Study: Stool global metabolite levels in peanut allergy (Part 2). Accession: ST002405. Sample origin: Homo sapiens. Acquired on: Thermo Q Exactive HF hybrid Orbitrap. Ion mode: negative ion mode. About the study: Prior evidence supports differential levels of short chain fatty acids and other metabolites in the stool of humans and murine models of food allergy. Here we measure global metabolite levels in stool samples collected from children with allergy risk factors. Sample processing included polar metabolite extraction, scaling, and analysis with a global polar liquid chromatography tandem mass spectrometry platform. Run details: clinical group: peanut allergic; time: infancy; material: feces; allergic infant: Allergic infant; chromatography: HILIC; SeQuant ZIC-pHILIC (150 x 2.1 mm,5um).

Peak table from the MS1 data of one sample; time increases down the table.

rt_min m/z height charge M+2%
25.34 101.003 4.8e4 - -
25.37 89.008 7.3e4 - -
25.37 311.891 5.2e4 - -
25.37 101.023 4.6e4 - -
25.37 93.018 4.4e4 - -
25.37 100.967 4.3e4 - -
25.37 117.019 4.3e4 - -
25.41 291.895 9.1e4 - -
25.41 117.018 4.8e4 - -
25.43 91.039 7.4e4 - -
25.43 98.966 4.6e4 - -
25.45 89.008 7.8e4 - -
25.47 89.038 8.2e4 - -
25.47 127.076 4.5e4 - -
25.54 165.055 6.5e4 - -
25.56 89.008 8.2e4 - -
25.63 89.039 8.1e4 - -
25.63 344.877 7.8e4 - -
25.63 101.003 4.8e4 - -
25.63 117.018 4.4e4 - -
25.65 101.023 4.9e4 - -
25.67 87.008 6.1e4 - -
25.67 101.980 4.5e4 - -
25.67 111.019 4.2e4 - -
25.69 74.993 8.9e4 1 -
25.73 89.008 8.3e4 - -
25.73 89.038 7.8e4 - -
25.73 100.966 5.1e4 - -
25.73 93.018 4.4e4 - -
25.82 364.873 6.2e4 - -
25.84 101.023 4.8e4 - -
25.86 91.039 8.9e4 - -
25.86 92.021 7.7e4 - -
25.92 89.038 8.4e4 - -
25.92 101.003 5.3e4 - -
25.92 101.060 5.3e4 - -
25.92 93.018 4.2e4 - -
25.97 88.039 8.6e4 - -
25.99 87.008 6.5e4 - -
25.99 417.855 5.0e4 - -
